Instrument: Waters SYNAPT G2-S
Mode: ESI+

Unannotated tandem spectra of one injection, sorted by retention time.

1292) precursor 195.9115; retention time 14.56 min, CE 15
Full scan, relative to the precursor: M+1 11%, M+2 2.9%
MAIN PEAKS (> 15 %) at m/z 109.075 118.920 132.906 135.118 136.932 138.067 138.949 138.966 141.163 156.964 172.958.

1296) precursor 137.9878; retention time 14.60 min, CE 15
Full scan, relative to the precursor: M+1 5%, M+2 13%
MAIN PEAKS (> 15 %) at m/z 109.793 111.073 116.560 117.649 119.808 128.709.

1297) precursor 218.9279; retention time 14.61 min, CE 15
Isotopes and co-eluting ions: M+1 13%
MAIN PEAKS (> 15 %) at m/z 116.926 118.922 128.061 130.976 132.906 133.913 136.930 136.933 143.860 150.914 151.993 162.979 193.102 204.826.

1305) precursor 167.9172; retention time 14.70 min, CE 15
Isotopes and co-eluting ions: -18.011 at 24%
MAIN PEAKS (> 15 %) at m/z 111.968 112.956 130.966 139.055 150.914.

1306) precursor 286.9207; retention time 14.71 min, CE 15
MAIN PEAKS (> 15 %) at m/z 209.871 210.874 227.883.
OTHER PEAKS (≤ 15 %) at m/z 113.999 132.901 192.869 207.875 213.873 228.882 228.888 229.873 245.897.

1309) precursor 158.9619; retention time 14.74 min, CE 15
MAIN PEAKS (> 15 %) at m/z 117.063 123.819.

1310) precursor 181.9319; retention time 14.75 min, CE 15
MAIN PEAKS (> 15 %) at m/z 132.905 143.050 149.024 149.908.

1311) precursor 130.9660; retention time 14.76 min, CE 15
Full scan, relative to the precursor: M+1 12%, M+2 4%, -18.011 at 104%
MAIN PEAKS (> 15 %) at m/z 113.157.

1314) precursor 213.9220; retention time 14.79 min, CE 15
MAIN PEAKS (> 15 %) at m/z 117.958 118.956 125.950 131.874 132.904 132.907 133.910 151.931 163.850 169.911 174.818 201.875 206.871.

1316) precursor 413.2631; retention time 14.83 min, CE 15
MAIN PEAKS (> 15 %) at m/z 122.098 212.858 247.820 248.825 249.841 265.184 267.851 268.999 272.943 274.859 275.848 282.817 283.815 284.820 284.845 285.862 288.798 290.910 291.820 307.802 309.253 311.859 326.296 326.806 341.842 348.098 355.804 356.253.

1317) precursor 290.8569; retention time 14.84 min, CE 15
MAIN PEAKS (> 15 %) at m/z 112.992 128.964 138.986 140.912 141.923 144.867 162.836 163.891 184.857 186.876 188.855 190.870 196.848 198.855 199.031 199.855 202.874 205.841 205.863 207.831 210.876 214.015 228.890 233.885 238.887 240.856 284.847.

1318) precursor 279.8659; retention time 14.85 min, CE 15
MAIN PEAKS (> 15 %) at m/z 105.069 111.891 115.867 128.873 129.068 129.874 149.907 152.920 154.076 155.929 160.191 162.055 172.860 178.901 184.043 201.046 203.808 204.832 206.869 209.869 223.156 227.882 241.900 256.799.

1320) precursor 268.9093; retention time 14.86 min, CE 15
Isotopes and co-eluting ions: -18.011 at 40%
MAIN PEAKS (> 15 %) at m/z 117.961 118.922 130.988 133.954 139.966 148.923 149.911 150.916 166.921 166.932 168.929 170.897 173.870 192.871 192.876 197.121 200.886 202.024 202.763 210.883 210.898 211.882 212.920 228.878 228.893 230.880 245.172 266.307.

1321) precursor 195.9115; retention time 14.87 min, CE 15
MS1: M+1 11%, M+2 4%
MAIN PEAKS (> 15 %) at m/z 116.929 118.920 120.954 124.897 139.932 175.803 181.017 182.112.

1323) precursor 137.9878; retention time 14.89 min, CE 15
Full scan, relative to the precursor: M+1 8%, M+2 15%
MAIN PEAKS (> 15 %) at m/z 122.321.

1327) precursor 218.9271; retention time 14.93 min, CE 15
MAIN PEAKS (> 15 %) at m/z 105.089 118.922 121.065 132.907 133.909 136.931 145.966 148.141 151.921 152.924 168.923.

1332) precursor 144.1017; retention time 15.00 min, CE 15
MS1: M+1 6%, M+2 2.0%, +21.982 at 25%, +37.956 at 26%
MAIN PEAKS (> 15 %) at m/z 104.910 109.999 115.071 138.075 144.100.
